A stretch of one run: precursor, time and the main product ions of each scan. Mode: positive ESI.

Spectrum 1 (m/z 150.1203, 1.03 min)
135.1021 100
134.0948 68
120.0799 15
130.0659 13
112.9902 13
117.0604 13
122.0981 13
127.9794 11
136.1077 9

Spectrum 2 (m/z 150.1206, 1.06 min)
135.1038 100
120.0797 67
134.0963 30
136.1049 20
148.1079 18
106.0617 17
116.9280 14
79.9977 14
104.0078 12
115.9541 12

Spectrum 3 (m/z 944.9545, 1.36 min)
854.9448 100
309.2034 87
740.6050 72
859.7523 65
699.6782 63
704.8943 63
748.6751 52
811.2236 50
944.9601 50
267.2438 35

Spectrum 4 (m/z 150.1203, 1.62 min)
135.1040 100
134.0970 58
136.1066 27
120.0813 26
93.0717 14
122.0983 14
122.0192 12
109.0961 12
105.0559 9
116.9335 9

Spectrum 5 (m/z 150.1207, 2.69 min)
135.1035 100
134.0954 64
136.1080 34
120.0782 28
93.0678 8
103.0522 8
133.0932 7
107.0803 6
108.9050 6
121.0889 6

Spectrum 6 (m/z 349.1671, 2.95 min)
229.0559 100
225.0406 80
200.8500 79
201.0587 78
259.9160 78
230.9937 76
252.9464 63
347.2479 55
137.0970 49
215.9275 45

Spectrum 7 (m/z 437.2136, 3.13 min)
146.0708 100
246.9525 94
257.9912 93
264.8967 90
329.1509 90
188.9186 87
233.0915 82
260.9340 76
280.8427 76
345.0187 76

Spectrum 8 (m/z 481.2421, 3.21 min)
320.3827 100
322.8454 93
313.1570 92
431.8703 92
286.8888 86
390.9037 85
302.0403 83
479.2292 83
348.1131 80
415.2055 76

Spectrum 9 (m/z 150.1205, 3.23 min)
135.1033 100
134.0965 56
136.1058 18
120.0803 16
94.0708 7
133.0956 6
107.0737 6
136.9552 6
122.1007 5
119.0739 5

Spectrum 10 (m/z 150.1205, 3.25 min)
135.1034 100
134.0973 40
120.0806 16
136.1074 14
93.0678 8
107.0723 8
106.0669 7
93.0524 7
104.0100 6
94.0785 5

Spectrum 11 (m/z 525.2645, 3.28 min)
266.1132 100
191.0641 94
295.1487 93
332.2894 84
495.1655 84
424.9991 79
205.0804 78
179.0053 77
214.0805 74
213.1265 71

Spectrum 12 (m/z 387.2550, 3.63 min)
205.1297 100
178.1196 24
206.1318 18
179.1236 3
207.1319 2

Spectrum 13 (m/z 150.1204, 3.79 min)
135.1044 100
134.0970 99
120.0797 43
136.1065 28
121.0833 16
107.0727 14
134.9410 8
103.0563 7
108.0816 7
118.0662 7

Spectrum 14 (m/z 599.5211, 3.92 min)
160.9829 100
348.2874 96
433.3810 91
386.3485 84
456.7779 70
357.8040 68
523.2308 65
367.2048 64
460.4069 62
357.1794 58

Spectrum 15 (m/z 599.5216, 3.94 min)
446.8455 100
141.1440 92
158.9612 83
487.4217 83
488.4086 83
496.8942 78
445.0719 75
517.8367 75
477.3792 72
144.0767 71

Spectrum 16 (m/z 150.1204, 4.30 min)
135.1039 100
134.0958 49
120.0804 23
136.1079 13
93.0689 4
119.0703 4
115.0518 4
116.9293 4
104.0080 4
106.0640 4

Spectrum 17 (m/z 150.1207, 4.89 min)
135.1039 100
134.0959 48
120.0811 28
136.1084 17
106.0649 9
117.0702 5
105.0587 5
115.0512 4
104.0466 4
93.0694 4

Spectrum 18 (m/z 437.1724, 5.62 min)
303.1158 100
114.0613 72
418.6515 70
340.9467 66
314.8957 57
323.1459 56
108.0531 53
245.9470 50
304.1435 50
206.9286 50

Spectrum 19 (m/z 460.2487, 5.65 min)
119.0860 100
135.0797 50
120.0886 30
133.0635 24
201.1014 12
210.0350 12
161.0159 11
105.0641 11
107.0857 11
281.1383 11

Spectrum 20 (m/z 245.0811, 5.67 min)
135.0780 100
107.0842 56
155.0002 48
140.9863 44
178.0534 43
163.0519 36
98.9767 36
150.0486 28
55.0347 24
123.0371 24

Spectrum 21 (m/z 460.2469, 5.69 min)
119.0842 100
135.0793 65
281.1431 18
232.1143 16
110.1044 15
235.0922 15
264.8677 15
111.0441 15
362.8167 15
423.8425 14

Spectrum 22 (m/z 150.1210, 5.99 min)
135.1039 100
134.0962 52
120.0803 14
136.1087 9
107.0736 5
106.0624 3
148.1098 2
93.0699 2

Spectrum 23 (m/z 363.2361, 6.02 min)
335.1534 100
353.1615 49
317.1397 26
269.9940 24
190.9568 18
294.1683 18
111.0442 18
274.1499 18
228.9087 16
363.2352 16

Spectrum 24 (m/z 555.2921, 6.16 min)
289.1529 100
233.0900 28
290.1556 16
307.1648 10
177.0300 5
251.1023 5
234.0938 3

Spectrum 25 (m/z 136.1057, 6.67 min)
121.0855 100
106.0637 48
120.0783 39
118.0638 25
122.0946 23
134.0965 23
114.9128 15
108.0798 15

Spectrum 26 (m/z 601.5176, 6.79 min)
332.2354 100
334.2323 80
365.2391 14
325.1769 12
166.0802 11
262.9244 10
415.2574 10
475.3109 10
337.0729 10
317.2728 9

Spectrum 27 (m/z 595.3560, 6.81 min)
267.1164 100
226.9519 87
421.3254 87
377.9207 85
445.2426 85
353.8872 82
590.5310 82
209.0719 81
104.1092 79
304.9133 74

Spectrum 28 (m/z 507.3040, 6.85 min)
217.0815 100
486.2997 97
155.0615 86
295.0221 77
197.0745 71
220.9249 68
465.9686 68
505.3096 68
439.2216 65
276.1899 62

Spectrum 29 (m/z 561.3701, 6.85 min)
273.0930 100
250.1123 85
293.2098 85
356.8560 65
226.9526 62
288.9237 60
371.1625 59
482.8256 59
307.1076 55
252.8897 54

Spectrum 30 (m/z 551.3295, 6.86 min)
128.9587 100
208.1384 91
194.9319 87
237.1995 87
516.2753 84
137.0552 80
181.0775 76
173.0957 71
349.2761 70
349.2240 69

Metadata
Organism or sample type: Acropora yongei
Acquired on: maXis
Study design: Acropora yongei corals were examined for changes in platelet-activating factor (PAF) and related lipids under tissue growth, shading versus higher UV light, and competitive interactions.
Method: C18 UPLC, positive ESI, maXis Q-TOF
Extract: 70% methanol
Material: coral tissue extract
Title: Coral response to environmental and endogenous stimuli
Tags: coral, bleaching, growth, ontogeny
